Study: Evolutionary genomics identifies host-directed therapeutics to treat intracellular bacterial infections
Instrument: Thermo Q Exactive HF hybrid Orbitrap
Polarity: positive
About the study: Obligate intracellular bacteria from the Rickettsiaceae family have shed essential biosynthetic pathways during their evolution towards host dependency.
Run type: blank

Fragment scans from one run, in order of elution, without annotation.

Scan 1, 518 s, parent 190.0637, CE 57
strong (>30%): 59.975 146.812 158.873 116.868 108.971

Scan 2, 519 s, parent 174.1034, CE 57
strong (>30%): 156.079 157.064
medium (5-30%): 75.030 60.075 76.036 61.081 157.077 107.087 174.104 81.064
weak (<5%): 129.068 106.080 59.069 79.091

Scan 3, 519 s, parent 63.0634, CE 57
strong (>30%): 63.063
weak (<5%): 57.722

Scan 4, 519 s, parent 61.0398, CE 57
strong (>30%): 61.040
weak (<5%): 56.847 56.990

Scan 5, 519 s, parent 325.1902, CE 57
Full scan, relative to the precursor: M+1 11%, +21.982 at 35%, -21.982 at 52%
strong (>30%): 174.090 221.931 195.312
medium (5-30%): 84.624 57.531 227.232 72.797 94.497

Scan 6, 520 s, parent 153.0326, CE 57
strong (>30%): 136.085 90.079 89.073
medium (5-30%): 88.069 135.079 153.033 62.982 121.010 61.078 87.064 60.075 62.084 107.105 61.081
weak (<5%): 60.072 108.090 106.102 59.068 120.042 86.057 107.085

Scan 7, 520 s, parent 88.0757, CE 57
strong (>30%): 88.076 60.075 70.065

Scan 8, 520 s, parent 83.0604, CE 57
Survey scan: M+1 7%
strong (>30%): 83.060
medium (5-30%): 63.956 79.891 53.939 67.996 71.904
weak (<5%): 53.054 59.973 50.018 64.039 50.935 50.911 58.924 56.050 56.952

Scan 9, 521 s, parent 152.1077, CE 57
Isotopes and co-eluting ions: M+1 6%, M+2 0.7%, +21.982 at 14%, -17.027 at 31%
strong (>30%): 135.081 88.070 89.076
medium (5-30%): 87.063 60.075 134.075 152.108 61.081 106.102
weak (<5%): 107.086 59.069 89.054 92.973

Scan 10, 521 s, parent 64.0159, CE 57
strong (>30%): 64.067

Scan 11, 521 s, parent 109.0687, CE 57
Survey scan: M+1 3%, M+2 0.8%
strong (>30%): 63.063
medium (5-30%): 91.058 109.069

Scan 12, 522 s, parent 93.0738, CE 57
strong (>30%): 93.074 51.640 72.233 85.378 76.134

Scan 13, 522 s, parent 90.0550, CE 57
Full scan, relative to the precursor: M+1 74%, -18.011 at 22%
strong (>30%): 82.312 79.655 87.027

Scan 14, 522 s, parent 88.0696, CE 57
strong (>30%): 70.065 88.070
medium (5-30%): 60.075

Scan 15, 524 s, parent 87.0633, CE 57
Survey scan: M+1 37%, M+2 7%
strong (>30%): 87.063 59.068

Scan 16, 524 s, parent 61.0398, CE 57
strong (>30%): 61.040
weak (<5%): 53.388

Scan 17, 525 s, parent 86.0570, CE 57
strong (>30%): 86.057 58.062
weak (<5%): 82.090

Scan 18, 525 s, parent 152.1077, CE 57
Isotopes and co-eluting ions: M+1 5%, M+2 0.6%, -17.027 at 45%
strong (>30%): 135.081 89.076 88.069 134.073 87.063 106.077 87.061
medium (5-30%): 86.057 59.068 60.075 60.072 152.108 105.074 61.081 106.102
weak (<5%): 107.086 58.062 59.065 85.050 89.050 60.066 90.060 59.941 76.089

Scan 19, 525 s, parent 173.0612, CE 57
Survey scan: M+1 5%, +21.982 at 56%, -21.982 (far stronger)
strong (>30%): 155.051 173.061
medium (5-30%): 131.546 137.683 67.274 96.462

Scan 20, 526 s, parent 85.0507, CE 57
strong (>30%): 85.051 57.056
medium (5-30%): 61.823

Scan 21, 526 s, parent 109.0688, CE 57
strong (>30%): 63.063
medium (5-30%): 52.737 73.925 94.232 74.253 74.106

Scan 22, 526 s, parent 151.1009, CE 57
strong (>30%): 87.063 86.057 105.074 133.069
medium (5-30%): 59.069 85.051 58.062
weak (<5%): 88.047 104.068

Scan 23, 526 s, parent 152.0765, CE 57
strong (>30%): 135.081 89.076 88.067 87.060 134.073 106.077 87.063
medium (5-30%): 86.058 59.068 60.072 60.075 105.074 61.081 106.102 58.062 107.086 59.066 85.051
weak (<5%): 89.050 60.065 133.068 90.060 58.065 135.057 58.059

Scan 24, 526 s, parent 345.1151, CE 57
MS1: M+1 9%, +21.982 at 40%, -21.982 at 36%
strong (>30%): 195.043
medium (5-30%): 104.910 298.637 83.563 120.662 56.460 62.641 84.764

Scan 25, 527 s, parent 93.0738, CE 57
strong (>30%): 55.522 52.797

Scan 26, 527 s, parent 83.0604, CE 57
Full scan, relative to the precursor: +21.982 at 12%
strong (>30%): 83.060
medium (5-30%): 55.533

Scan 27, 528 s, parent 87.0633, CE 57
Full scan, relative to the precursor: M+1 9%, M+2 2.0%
strong (>30%): 87.063 59.069
weak (<5%): 77.904

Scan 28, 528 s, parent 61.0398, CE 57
strong (>30%): 61.040
weak (<5%): 58.887 51.554

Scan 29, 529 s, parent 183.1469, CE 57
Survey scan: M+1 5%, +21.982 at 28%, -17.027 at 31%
strong (>30%): 166.120 77.109 120.115 76.103
medium (5-30%): 113.964 122.131 123.115 119.109 121.099 183.148 75.097 56.942
weak (<5%): 131.974 90.948 72.937 159.969 141.958 115.135 129.894 83.982

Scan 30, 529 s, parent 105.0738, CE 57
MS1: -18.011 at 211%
strong (>30%): 87.063 59.069
medium (5-30%): 86.057
weak (<5%): 88.047
